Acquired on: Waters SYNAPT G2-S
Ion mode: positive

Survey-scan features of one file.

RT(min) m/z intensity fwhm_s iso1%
0.18 333.1940 1.8e3 15 -
0.20 417.2985 2.4e3 14 -
0.20 393.3332 2.2e3 8 -
0.21 509.3062 1.9e3 7 -
0.23 445.3511 3.7e3 7 -
0.23 382.1147 1.8e3 9 -
0.23 441.3277 1.7e3 7 -
0.42 541.2961 1.6e3 13 -
0.76 333.0897 1.4e5 19 16
0.76 247.1507 3.0e4 17 -
0.76 299.1860 9.8e3 19 -
0.76 337.1320 8.3e3 19 -
0.76 291.1801 6.5e3 20 -
0.76 257.1721 6.3e3 17 16
0.76 235.1496 5.5e3 20 11
0.76 350.0678 3.6e3 16 -
0.76 337.1842 2.7e3 20 -
0.76 261.1533 2.2e3 8 -
0.76 211.1117 2.1e3 17 -
0.78 225.1670 8.5e3 17 -
0.78 301.1650 4.1e3 17 -
0.78 237.1657 3.9e3 17 -
0.78 275.1846 1.8e3 13 -
0.80 181.0982 4.4e3 19 -
0.80 261.1680 2.2e3 20 19
0.80 141.0350 1.9e3 7 -
0.81 156.0898 2.8e3 20 -
0.83 259.1521 2.2e3 15 -
0.87 209.0961 2.0e3 16 -
0.92 265.1627 3.2e3 16 -
0.92 220.1573 2.4e3 22 -
0.99 251.1823 4.3e4 17 -
0.99 311.1059 2.8e4 17 18
0.99 219.1537 1.7e4 17 -
0.99 279.1794 1.2e4 20 -
0.99 277.1635 6.2e3 20 -
0.99 237.1295 4.0e3 17 -
0.99 275.1472 1.7e3 16 -
1.00 245.0986 3.9e4 4 13
1.00 349.0646 3.3e4 19 14
1.00 365.1344 2.2e4 3 18
1.00 139.0619 8.6e3 17 8
1.00 301.0996 8.2e3 17 27
1.00 349.2114 6.8e3 6 -
1.00 365.3069 6.8e3 4 -
1.00 261.1523 5.9e3 3 -
1.00 365.1859 5.5e3 3 -
1.00 381.1104 5.1e3 3 -
1.00 217.1222 5.0e3 8 -
1.00 279.1156 4.6e3 21 -
1.00 393.2422 4.6e3 4 -
1.00 248.1542 4.4e3 19 -
1.00 135.0141 4.2e3 10 -
1.00 453.2467 4.0e3 5 -
1.00 437.2705 4.0e3 4 -
1.00 121.0497 3.9e3 19 -
1.00 309.2389 3.9e3 7 -
1.00 267.1573 3.7e3 12 -
1.00 164.1420 3.1e3 5 -
1.00 178.1490 3.0e3 3 -
1.00 277.1276 2.9e3 5 -
1.00 229.1601 2.9e3 17 -
1.00 149.0361 2.6e3 8 -
1.00 203.0699 2.5e3 7 -
1.00 249.1650 2.5e3 10 -
1.00 325.2174 2.3e3 5 -
1.00 445.3495 2.1e3 4 -
1.00 225.1286 1.9e3 4 -
1.00 239.1457 1.7e3 17 -
1.14 333.0897 1.3e5 4 15
1.14 251.1822 4.7e4 4 -
1.14 349.0644 3.8e4 4 -
1.14 247.1507 3.3e4 4 -
1.14 311.1058 2.4e4 4 12
1.14 365.1346 2.2e4 3 -
1.14 219.1540 1.8e4 4 -
1.14 279.1796 1.1e4 6 -
1.14 213.1270 9.3e3 6 -
1.14 139.0619 8.7e3 4 -
1.14 225.1667 7.9e3 4 -
1.14 365.3066 7.0e3 12 -
1.14 257.1725 6.8e3 3 -
1.14 235.1882 5.8e3 4 -
1.14 181.0985 5.7e3 3 -
1.14 277.1632 5.5e3 4 -
1.14 355.0737 4.6e3 16 -
1.14 135.0141 4.1e3 5 -
1.14 453.2463 4.0e3 13 -
1.14 156.0894 4.0e3 4 -
1.14 121.0499 3.4e3 5 -
1.14 265.1625 3.2e3 4 -
1.14 231.1547 3.1e3 5 -
1.14 259.1524 2.6e3 5 -
1.14 337.1822 2.2e3 4 -
1.14 209.1706 1.9e3 5 -
1.16 299.1858 1.1e4 5 -
1.16 301.0996 9.5e3 8 -
1.16 235.1494 5.8e3 3 -
1.16 309.2388 4.9e3 3 -
1.16 301.1651 4.8e3 5 -
1.16 279.1152 3.8e3 5 -
1.16 549.3833 3.4e3 6 -
1.16 267.1558 3.4e3 8 -
1.16 315.1819 3.4e3 7 -
1.16 164.1416 3.2e3 4 -
1.16 231.0751 3.0e3 5 -
1.16 541.3059 2.6e3 8 -
1.16 175.1336 2.0e3 17 -
1.16 319.2498 1.8e3 11 -
1.16 315.1596 1.6e3 9 -
1.26 333.0895 1.3e5 3 15
1.26 251.1823 4.5e4 5 -
1.26 247.1506 3.1e4 4 -
1.26 311.1061 2.1e4 3 -
1.26 365.1349 1.9e4 5 -
1.26 219.1537 1.7e4 6 17
1.26 279.1793 1.1e4 4 -
1.26 299.1858 1.0e4 6 -
1.26 213.1270 9.2e3 5 -
1.26 337.1313 8.7e3 2 -
1.26 225.1668 8.2e3 3 -
1.26 139.0616 7.6e3 3 -
1.26 291.1801 7.3e3 2 -
1.26 257.1719 6.5e3 5 -
1.26 381.1103 6.3e3 12 -
1.26 235.1881 5.8e3 5 -
1.26 235.1498 5.7e3 6 -
1.26 181.0988 5.6e3 5 -
1.26 277.1636 5.5e3 5 -
1.26 135.0142 3.7e3 8 -
1.26 121.0497 3.7e3 3 -
1.26 279.1169 3.6e3 3 -
1.26 178.1486 3.5e3 6 -
1.26 203.0688 2.9e3 7 -
1.26 267.1575 2.8e3 5 -
1.26 229.1593 2.1e3 9 -
1.26 283.1900 2.0e3 7 -
1.35 333.0898 1.1e5 5 -
1.35 225.1675 5.9e3 4 -
1.35 139.0618 5.9e3 5 -
1.35 413.2981 3.4e3 6 -
1.43 299.1857 5.9e3 6 -
1.48 333.0898 8.6e4 3 -
1.48 247.1505 2.1e4 3 -
1.48 350.0674 4.3e3 11 -
1.55 333.0896 1.7e5 3 14
1.55 251.1823 5.1e4 6 -
1.55 349.0645 3.5e4 5 -
1.55 311.1058 3.2e4 5 -
1.55 219.1538 2.0e4 6 -
1.55 279.1792 1.3e4 7 -
1.55 299.1850 1.2e4 5 -
1.55 213.1274 1.1e4 6 -
1.55 225.1668 1.0e4 5 -
1.55 291.1797 9.2e3 10 -
1.55 301.0994 9.1e3 5 -
1.55 307.1763 7.1e3 11 -
1.55 235.1886 6.9e3 10 -
1.55 235.1495 6.4e3 6 -
1.55 181.0984 6.3e3 5 -
1.55 257.1727 5.7e3 10 -
1.55 265.1633 4.4e3 7 -
1.55 135.0143 4.2e3 15 -
1.55 156.0897 3.4e3 11 -
1.55 128.9970 1.7e3 9 -
1.67 333.0897 1.9e5 7 14
1.67 251.1822 5.9e4 5 13
1.67 247.1506 4.2e4 10 14
1.67 311.1060 3.7e4 10 14
1.67 349.0645 3.7e4 11 15
1.67 219.1537 2.2e4 10 -
1.67 279.1788 1.4e4 7 -
1.67 299.1858 1.4e4 10 18
1.67 225.1670 1.3e4 10 -
1.67 213.1271 1.3e4 9 -
1.67 291.1801 1.1e4 13 16
1.67 365.1347 1.1e4 8 -
1.67 337.1317 1.1e4 20 22
1.67 301.0993 1.0e4 10 -
1.67 235.1884 9.5e3 10 -
1.67 277.1634 8.4e3 15 -
1.67 257.1720 8.3e3 16 17
1.67 307.1763 8.1e3 14 -
1.67 181.0987 7.6e3 9 -
1.67 355.0727 7.4e3 11 -
1.67 235.1494 7.0e3 9 -
1.67 347.2101 5.9e3 11 15
1.67 237.1294 5.9e3 7 -
1.67 441.3321 5.6e3 10 25
1.67 279.1157 5.4e3 8 -
1.67 301.1654 5.0e3 10 -
1.67 245.0989 4.7e3 23 -
1.67 231.1545 4.2e3 11 -
1.67 315.1822 3.8e3 11 -
1.67 261.1520 3.6e3 8 -
1.67 209.0960 3.5e3 6 -
1.67 183.1138 3.4e3 15 -
1.67 337.1849 3.3e3 12 -
1.67 239.1087 3.2e3 12 -
1.67 273.2404 3.1e3 13 -
